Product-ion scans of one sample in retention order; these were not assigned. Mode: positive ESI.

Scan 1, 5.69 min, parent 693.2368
# MINOR (0-15%)
105.0284, 115.0532, 122.0796, 125.0921, 163.0743, 173.1301, 201.1118, 205.0215, 214.9458, 239.1151, 273.1715, 275.0840, 277.1356, 329.2032, 337.1045, 348.1360, 352.1230, 353.1321, 366.1337, 367.1557, 397.2059, 427.7511, 442.1133, 447.1945, 453.2608, 455.3584, 507.2396, 536.2557, 558.7236, 611.4905, 637.4534, 677.4356, 691.3513, 691.3885
# DOMINANT (50-100%)
351.1170, 365.1348

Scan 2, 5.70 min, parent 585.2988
# MINOR (0-15%)
101.0570, 108.0862, 111.0412, 114.0977, 127.0722, 132.1122, 155.0683, 177.1292, 179.1033, 204.9958, 221.1371, 227.1244, 245.1325, 246.1479, 273.2199, 281.1047, 282.1558, 286.1809, 378.1877, 395.1989, 445.2205, 447.2485, 452.6767, 477.3174, 515.3539, 551.3510
# INTERMEDIATE (15-50%)
105.0314, 106.0353, 123.0415, 178.0910, 202.1125, 272.2177, 377.1971, 401.2182
# DOMINANT (50-100%)
177.0884, 201.1115

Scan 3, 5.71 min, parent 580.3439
# MINOR (0-15%)
101.0579, 109.1097, 129.0533, 167.0268, 178.0908, 226.0183, 255.1537, 272.2166, 273.6942, 274.1706, 294.0984, 323.2570, 346.2202, 447.2474, 523.2574, 546.3308, 547.3287, 564.3414, 565.3315, 578.1693
# INTERMEDIATE (15-50%)
105.0332, 111.0408, 155.0670, 177.0893, 201.1100, 345.2232, 377.1970, 402.2151, 417.2097, 445.2375, 446.2436, 545.3295, 563.3373, 577.1746
# DOMINANT (50-100%)
273.1656, 401.2122

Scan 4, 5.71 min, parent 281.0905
# MINOR (0-15%)
95.0840, 115.0383, 139.0062, 213.0872, 215.0258, 217.0818, 230.0939, 241.0589
# INTERMEDIATE (15-50%)
111.0420, 123.0123, 125.0520, 129.0200, 141.0199, 147.0314, 159.0270, 165.0404, 166.9996, 177.0877, 178.0883, 185.0100, 197.0128, 202.0715, 221.0351, 229.0870, 235.0924, 276.0785, 279.2301
# DOMINANT (50-100%)
105.0317, 153.0296, 203.0179, 226.0832, 257.0667, 275.0762

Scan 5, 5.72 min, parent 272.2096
# MINOR (0-15%)
91.0583, 92.0551, 106.0210, 113.1293, 123.1140, 163.1111, 177.0884, 193.1897, 197.0137, 197.1141, 211.9830, 215.0420, 237.2159, 247.1408, 251.0582, 251.1608, 253.1790, 254.2119, 255.2217, 268.2583, 270.3072, 270.3366
# INTERMEDIATE (15-50%)
90.0534, 95.0865, 109.0987, 165.1613, 184.1742
# DOMINANT (50-100%)
183.1704

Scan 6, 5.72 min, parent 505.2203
# INTERMEDIATE (15-50%)
101.0559, 104.0730, 105.0300, 109.0994, 125.1032, 128.1142, 135.0812, 135.1136, 159.0837, 177.0895, 178.0937, 183.0951, 193.1566, 207.1306, 215.1436, 217.1990, 245.1383, 247.1752, 249.1578, 260.1568, 273.1598, 291.1582, 293.1752, 365.1984, 369.1775, 369.2386, 379.1986, 380.1953, 383.1934, 395.3023, 423.2726, 455.3372, 473.2995, 496.7627, 503.3356
# DOMINANT (50-100%)
377.1915

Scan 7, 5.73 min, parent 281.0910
# INTERMEDIATE (15-50%)
84.0518, 111.0455, 123.0392, 129.0566, 129.0837, 141.0921, 145.0922, 147.1132, 150.9993, 157.0192, 159.0311, 160.9877, 163.0273, 165.0849, 166.9973, 176.1489, 179.0076, 185.0066, 187.1445, 203.0336, 217.0760, 223.1610, 243.2308, 251.1010, 259.0869, 263.2477, 264.2357, 265.1381, 267.1490, 279.1748, 279.2260
# DOMINANT (50-100%)
105.0346, 153.0278, 177.0880, 226.0826, 275.0780

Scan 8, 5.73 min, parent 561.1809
# INTERMEDIATE (15-50%)
105.0308, 112.0450, 124.0801, 133.0990, 137.0967, 141.0260, 153.0289, 161.1305, 177.0904, 190.1702, 203.0173, 211.1068, 215.0230, 217.1082, 227.1190, 229.0533, 229.9147, 239.0613, 245.1695, 249.0291, 250.1096, 273.1608, 275.0719, 289.1483, 290.1431, 292.2068, 307.0371, 341.1989, 347.6725, 365.1344, 367.2471, 369.1623, 386.2473
# DOMINANT (50-100%)
166.9986, 257.0681, 294.2001

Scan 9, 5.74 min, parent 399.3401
# MINOR (0-15%)
328.1719
# INTERMEDIATE (15-50%)
297.2959
# DOMINANT (50-100%)
296.2925

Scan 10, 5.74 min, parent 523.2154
# MINOR (0-15%)
95.0840, 101.0558, 106.0324, 123.0429, 124.9987, 129.0521, 149.0584, 159.1164, 179.0821, 201.0442, 209.1040, 214.1305, 253.1425, 263.0961, 277.1721, 312.0602, 369.0859, 377.0155, 378.1907, 380.2078, 401.2978, 449.1644, 449.2740, 480.4760, 505.2356, 521.3272
# INTERMEDIATE (15-50%)
111.0434, 178.0928, 202.1144, 273.1692, 401.2148, 507.5009
# DOMINANT (50-100%)
105.0306, 177.0898, 201.1091, 377.1921

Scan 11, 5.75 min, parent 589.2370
# INTERMEDIATE (15-50%)
107.0902, 111.0442, 121.0975, 145.0132, 147.0771, 156.1038, 167.0988, 168.1052, 172.9915, 177.0181, 187.1147, 189.1052, 195.0318, 209.1586, 227.1227, 273.1749, 281.1916, 299.2007, 307.1765, 313.2695, 317.1817, 321.1106, 359.0636, 365.1661, 369.2158, 397.2655, 405.1303, 436.0851, 463.2881, 485.7509, 495.7530, 537.3078, 558.2116, 571.3180, 585.9857
# DOMINANT (50-100%)
587.2820

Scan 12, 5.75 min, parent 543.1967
# INTERMEDIATE (15-50%)
119.0865, 124.0470, 140.1185, 141.0921, 143.1035, 178.0910, 191.1063, 199.0993, 201.1119, 202.1140, 207.0763, 233.0808, 256.1098, 256.2753, 281.2050, 299.1932, 315.1585, 321.1338, 333.1837, 349.1719, 377.1920, 378.2020, 400.2152, 505.2282, 507.4972, 507.9959, 512.0107, 514.5286, 530.8002, 540.2659, 541.2955
# DOMINANT (50-100%)
105.0319, 177.0884, 337.1020, 480.4796, 498.4913

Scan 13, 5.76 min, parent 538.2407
# MINOR (0-15%)
111.0428, 121.0950, 123.0437, 129.0521, 173.1328, 193.1235, 194.0945, 200.0992, 217.1033, 328.1497, 332.2300, 352.2622, 383.1692, 400.2025, 433.2375, 433.4693, 485.3084, 487.3340, 489.4870, 507.4780, 519.3336, 522.2425, 535.3124, 535.7403, 536.3307
# INTERMEDIATE (15-50%)
105.0321, 145.0489, 178.0945, 309.1312, 327.1414, 345.1524, 377.1923, 399.1968, 521.2389
# DOMINANT (50-100%)
177.0893, 199.0954

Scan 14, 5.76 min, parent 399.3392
# MINOR (0-15%)
109.0973, 113.9767, 118.0712, 120.0954, 121.0997, 127.9523, 152.1129, 153.0880, 163.0679, 173.9945, 175.0083, 181.0510, 183.1033, 189.1599, 199.0954, 205.1297, 206.1104, 230.1379, 243.1533, 255.2070, 259.1221, 261.0556, 272.0982, 273.1783, 289.1349, 298.3048, 299.1575, 309.2149, 324.2982, 342.2592, 375.1340, 375.1956, 379.3004, 397.2910
# INTERMEDIATE (15-50%)
297.2925
# DOMINANT (50-100%)
296.2915

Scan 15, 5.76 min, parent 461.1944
# DOMINANT (50-100%)
100.0740, 117.0687, 121.1041, 147.1157, 163.0705, 167.0731, 173.1275, 177.0843, 178.0995, 179.1007, 179.1395, 191.0651, 203.0648, 209.1212, 226.0902, 241.1486, 261.1070, 275.0940, 275.1798, 295.9939, 299.1697, 300.1368, 310.0405, 310.1210, 335.0407, 356.0261, 363.1250, 387.0801, 399.3407, 423.2727, 424.2960, 429.2822, 441.1859, 442.1199, 443.3559, 444.3067

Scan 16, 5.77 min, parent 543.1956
# INTERMEDIATE (15-50%)
147.1133, 154.0341, 163.0782, 179.1141, 200.1010, 201.1542, 202.1169, 209.0494, 243.0511, 247.0941, 251.1209, 262.1093, 263.1801, 281.2184, 294.0611, 311.2846, 335.1828, 337.1047, 346.1508, 349.0998, 349.2946, 350.0589, 480.4791, 488.3785, 499.0032, 516.5104, 540.1754, 541.2160, 541.2951
# DOMINANT (50-100%)
177.0878, 201.1128, 261.1069, 317.1736, 349.0506, 498.4889, 507.4931

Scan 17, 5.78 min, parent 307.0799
# MINOR (0-15%)
105.0314, 105.0713, 125.0890, 131.0815, 135.0790, 137.0991, 151.1090, 155.1093, 157.1050, 164.0780, 171.0981, 177.1268, 179.1087, 191.1009, 201.1076, 203.1726, 212.0670, 215.0859, 240.0939, 242.1128, 251.0455, 261.1873, 264.2070, 267.2207, 273.1606, 289.1721, 292.1978
# INTERMEDIATE (15-50%)
153.0275, 153.0874, 163.0727, 165.0877, 213.1247, 241.1172, 245.1886, 263.2004
# DOMINANT (50-100%)
291.1917

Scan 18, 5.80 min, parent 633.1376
# MINOR (0-15%)
153.0317, 163.0745, 293.1819, 303.1606, 328.0803, 350.0616, 350.2911, 351.0586, 467.1136
# INTERMEDIATE (15-50%)
308.0947
# DOMINANT (50-100%)
307.0914, 349.0576

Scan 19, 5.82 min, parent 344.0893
# MINOR (0-15%)
105.0313, 152.0606, 153.0666, 163.0729, 168.0551, 215.0234, 228.0910, 233.0327, 251.0434, 329.0816
# INTERMEDIATE (15-50%)
328.0785
# DOMINANT (50-100%)
327.0762

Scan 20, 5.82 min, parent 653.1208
# MINOR (0-15%)
152.0585, 153.0665, 169.0629, 215.0260, 228.0917, 229.0920, 233.0321, 234.0390, 251.0426, 253.0423, 328.0792, 329.0827, 337.1021, 339.1135, 365.1308, 651.4540
# DOMINANT (50-100%)
327.0751

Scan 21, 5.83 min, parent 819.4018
# MINOR (0-15%)
97.1011, 113.0469, 117.0967, 163.0781, 183.0925, 189.1299, 203.1102, 253.1372, 255.1568, 277.1622, 323.0749, 387.1740, 491.2965, 523.1889, 604.3119, 604.6859, 673.3857, 729.3670, 743.4684, 803.4326, 804.4421
# INTERMEDIATE (15-50%)
111.0414, 129.0531, 202.1122, 273.1684, 274.1706, 402.2194, 473.2733, 529.2601, 601.3158, 602.3195, 730.3658, 802.4224
# DOMINANT (50-100%)
201.1105, 401.2142, 801.4258

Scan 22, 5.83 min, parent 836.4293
# MINOR (0-15%)
101.0569, 105.0305, 112.0496, 124.0824, 190.1138, 359.1089
# INTERMEDIATE (15-50%)
107.0841, 111.0456, 131.0579, 153.0265, 165.0645, 165.0900, 183.1029, 273.1662, 274.1696, 365.1312, 402.2131, 473.2692, 491.2758, 529.2631, 569.2516, 601.3178, 619.3624, 623.2914, 641.3088, 666.0275, 673.3771, 691.3980, 729.3650, 802.4290, 819.4517, 833.3792
# DOMINANT (50-100%)
129.0530, 201.1121, 401.2138, 801.4268

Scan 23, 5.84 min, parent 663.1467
# MINOR (0-15%)
106.0333, 127.1059, 139.0029, 163.0730, 179.1380, 184.0730, 185.1347, 202.9997, 211.1386, 234.1455, 243.1379, 248.1233, 265.0411, 287.1842, 301.1641, 329.0956, 329.1244, 336.1844, 338.2436, 339.2112, 347.2724, 351.2480, 367.0568, 453.2482, 454.2914, 457.1847, 471.1740, 493.7851, 503.2976, 548.3629, 566.8267, 601.0929, 660.4823
# INTERMEDIATE (15-50%)
338.1061, 365.1346
# DOMINANT (50-100%)
337.1003

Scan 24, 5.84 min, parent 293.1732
# MINOR (0-15%)
105.0325, 105.0790, 109.0984, 123.1143, 125.1321, 127.1171, 137.1340, 141.1205, 147.1181, 154.0340, 159.1314, 171.0333, 183.1194, 185.1319, 187.1038, 201.1078, 202.1140, 203.0280, 215.0129, 219.9326, 221.1106, 223.1314, 237.2129, 251.0421, 255.9985, 257.1470, 259.1510, 260.2018, 273.1734, 274.1715, 277.2167, 279.2214, 288.6821, 291.1805
# INTERMEDIATE (15-50%)
98.9813
# DOMINANT (50-100%)
153.0287

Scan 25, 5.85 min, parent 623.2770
# INTERMEDIATE (15-50%)
101.0639, 144.0739, 163.0616, 184.9967, 201.1154, 209.0896, 209.1098, 227.1287, 259.1382, 294.1770, 309.2219, 310.2156, 313.1675, 313.1992, 337.0988, 338.1010, 340.1219, 345.2266, 365.2307, 370.1945, 375.1186, 387.2249, 399.9051, 419.3430, 423.1977, 429.1793, 481.1522, 495.0672, 495.6689, 518.9622, 519.5150, 519.7823, 621.3309, 621.3940
# DOMINANT (50-100%)
153.0282, 293.1848

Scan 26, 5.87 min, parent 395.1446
# MINOR (0-15%)
101.0941, 123.0459, 138.9841, 146.1215, 152.0600, 167.0988, 168.0536, 177.0879, 178.0912, 201.1140, 215.0508, 233.0333, 233.1467, 235.0407, 252.0455, 264.0774, 269.0437, 273.1728, 274.1741, 277.0630, 286.9787, 295.0742, 296.0965, 297.0552, 299.1147, 307.1034, 318.1516, 321.0863, 325.1294, 336.1589, 339.1010, 341.0928, 347.1649, 393.1855
# INTERMEDIATE (15-50%)
251.0442
# DOMINANT (50-100%)
145.1198

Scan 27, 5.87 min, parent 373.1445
# INTERMEDIATE (15-50%)
105.0305, 131.0814, 135.1114, 149.0415, 177.0912, 181.1152, 200.9822, 212.9799, 222.0339, 270.1340, 285.0017, 286.0028, 303.1617, 311.1968, 313.0584, 316.9435, 325.1760, 331.0569, 353.2592, 357.2288, 371.2649
# DOMINANT (50-100%)
149.0592, 215.0158, 235.0651, 264.1517, 283.0851, 354.2261

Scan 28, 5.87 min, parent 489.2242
# DOMINANT (50-100%)
91.0526, 97.0678, 105.0342, 111.0853, 136.0836, 145.0468, 151.1117, 159.0687, 189.1572, 190.1648, 204.0150, 217.0936, 219.1078, 227.1317, 251.2145, 253.1182, 273.1683, 281.2016, 291.1940, 295.1872, 315.1762, 320.1548, 332.0705, 333.1713, 340.1036, 353.2106, 363.1174, 365.2497, 371.2203, 394.1964, 409.0736, 414.6861, 418.0777, 455.3458, 471.1740, 487.3340

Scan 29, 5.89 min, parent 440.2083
# MINOR (0-15%)
101.0586, 106.0354, 123.0426, 178.0924, 179.0938, 377.1852
# INTERMEDIATE (15-50%)
105.0319, 301.1626
# DOMINANT (50-100%)
177.0891

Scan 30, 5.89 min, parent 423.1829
# MINOR (0-15%)
101.0609, 106.0339, 111.0445, 115.0746, 119.0887, 123.0431, 123.0768, 128.0423, 130.0773, 130.1589, 135.1136, 162.0009, 178.0912, 193.1097, 201.1119, 247.2128, 265.1932, 265.2159, 265.2499, 299.1663, 302.1618, 302.1957, 311.1478, 326.2740, 332.2155, 334.0953, 335.1921, 340.1586, 354.2165, 377.1906, 387.2680, 402.1068, 405.2304
# INTERMEDIATE (15-50%)
105.0308, 301.1609
# DOMINANT (50-100%)
177.0890

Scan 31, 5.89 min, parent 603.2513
# MINOR (0-15%)
101.0569, 106.1173, 129.0566, 178.1442, 209.0445, 241.2011, 259.2342, 260.2050, 261.0363, 263.1349, 263.1574, 289.1755, 301.0365, 313.1479, 313.2324, 314.1288, 315.1730, 367.0530, 377.1967, 415.2005, 453.2102, 477.6783, 531.2355, 569.4473, 601.3384
# INTERMEDIATE (15-50%)
153.0280, 163.0755, 164.0723, 262.1135, 293.1848, 294.1976, 366.1291, 367.1368
# DOMINANT (50-100%)
105.0321, 261.1070, 365.1332

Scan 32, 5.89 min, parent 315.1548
# MINOR (0-15%)
105.0692, 106.0313, 106.0456, 107.0870, 127.0812, 147.0651, 147.9779, 150.0620, 151.0618, 153.0486, 167.0696, 169.1948, 175.0635, 177.0857, 177.1266, 185.0833, 192.0557, 193.0206, 197.1310, 218.2023, 245.0637, 256.2258, 263.2316, 279.2234, 281.1017, 296.1889, 298.2691, 300.3125, 308.1111, 313.1604, 313.2312
# INTERMEDIATE (15-50%)
105.0315, 175.0113, 255.2302
# DOMINANT (50-100%)
106.0840, 149.0586

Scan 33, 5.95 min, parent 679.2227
# MINOR (0-15%)
101.0649, 105.0672, 149.0601, 223.1434, 235.2024, 258.0033, 263.1704, 291.1635, 330.2074, 331.1872, 336.8775, 339.1113, 343.1463, 344.1562, 365.1926, 367.1444, 368.1509, 389.2189, 422.1284, 441.2570, 449.2109, 472.2234, 477.3005, 482.2955, 489.7247, 499.7141, 501.2708, 540.1858, 571.3120, 625.4014, 660.4518, 677.4146
# INTERMEDIATE (15-50%)
338.1045, 366.1355
# DOMINANT (50-100%)
337.1027, 365.1327

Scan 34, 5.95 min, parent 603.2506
# MINOR (0-15%)
93.0670, 98.9833, 123.0437, 138.0879, 183.0872, 201.1103, 204.1770, 221.1343, 227.1348, 229.0595, 271.1349, 280.1824, 294.3066, 309.1695, 324.2339, 337.2023, 341.1788, 347.1391, 365.1814, 390.1451, 468.0720, 597.3893
# INTERMEDIATE (15-50%)
177.0870, 177.1148, 211.0347, 261.1030, 294.1871, 313.1658, 328.7603, 337.1049, 587.3043, 601.3413
# DOMINANT (50-100%)
153.0287, 293.1857, 315.1666, 365.1331

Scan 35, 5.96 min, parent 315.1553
# MINOR (0-15%)
91.0545, 106.0865, 113.0891, 126.1416, 149.0172, 150.0593, 151.0618, 169.0242, 175.0075, 176.0113, 177.0875, 178.0927, 183.1060, 192.0172, 203.0224, 204.0207, 210.1547, 227.0868, 230.1198, 232.2086, 268.1933, 280.1657, 295.2111, 311.2354, 312.3518, 313.1589, 313.2035
# INTERMEDIATE (15-50%)
105.0317
# DOMINANT (50-100%)
149.0580

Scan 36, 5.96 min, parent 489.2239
# MINOR (0-15%)
91.0507, 105.0305, 115.0554, 117.0688, 135.1159, 137.0944, 149.0949, 153.0240, 173.0674, 177.0896, 177.1372, 178.0884, 180.1132, 193.0903, 193.1566, 194.9680, 201.1031, 207.1336, 274.1847, 284.9883, 288.0002, 290.1534, 293.1889, 295.1599, 417.2895, 445.1579, 446.1389, 450.3535, 469.2618, 486.2155, 487.1956, 487.3320
# INTERMEDIATE (15-50%)
111.0424, 129.0612, 474.2758
# DOMINANT (50-100%)
473.2697

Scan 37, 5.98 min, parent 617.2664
# INTERMEDIATE (15-50%)
102.0586, 105.0325, 106.0353, 111.0392, 115.1108, 146.0998, 149.0584, 150.9846, 153.0240, 153.0904, 155.0795, 178.0911, 181.1044, 189.0396, 197.1030, 201.1102, 205.1240, 237.0169, 261.9460, 273.1636, 300.0506, 316.1730, 325.0432, 325.2261, 348.2177, 350.0714, 383.0733, 395.2391, 450.1761, 562.8491, 577.5362, 586.5440
# DOMINANT (50-100%)
177.0894, 321.1077, 365.1266, 615.2826

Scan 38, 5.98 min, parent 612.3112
# MINOR (0-15%)
101.0601, 112.0450, 123.0393, 133.0854, 149.1312, 178.0928, 186.0690, 196.0994, 201.1101, 202.1099, 211.1299, 223.1937, 268.1150, 270.9777, 274.1714, 275.1698, 278.2189, 319.2225, 321.0992, 340.6573, 378.1927, 395.2114, 495.6820, 573.8011, 595.3008, 596.3080, 609.3917
# INTERMEDIATE (15-50%)
105.0325, 111.0428, 273.1642, 315.1671, 377.1902, 401.2129, 473.2703, 523.2516
# DOMINANT (50-100%)
177.0885

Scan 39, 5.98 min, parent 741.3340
# INTERMEDIATE (15-50%)
109.0620, 111.0769, 128.0602, 131.0837, 133.1059, 135.1205, 143.0852, 171.0734, 178.0884, 219.0855, 245.1477, 251.1293, 359.8740, 375.1685, 379.1454, 383.2251, 441.2693, 462.1034, 733.4192
# DOMINANT (50-100%)
129.0543, 137.0920, 153.0928, 211.0779, 227.1286, 273.1692, 294.1462, 337.0963, 401.2161, 449.2317, 547.1715, 551.3464, 719.4229, 720.4205, 738.3880, 739.4138, 739.4969

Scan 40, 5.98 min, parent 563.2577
# INTERMEDIATE (15-50%)
106.0292, 117.0859, 123.1164, 127.0386, 149.0574, 188.1522, 193.0816, 199.1273, 205.1154, 221.1370, 223.1284, 237.1485, 243.1504, 265.1802, 276.1502, 304.7005, 317.1239, 318.6978, 321.2412, 325.1580, 328.1800, 353.2068, 375.2340, 390.1803, 489.2493
# DOMINANT (50-100%)
121.0635, 133.0830, 168.0616, 188.1004, 199.1028, 326.6978, 553.8677, 555.3495, 555.8439, 561.3339, 561.3702

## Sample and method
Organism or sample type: Homo sapiens
Instrument: maXis
Material: skin swab
Data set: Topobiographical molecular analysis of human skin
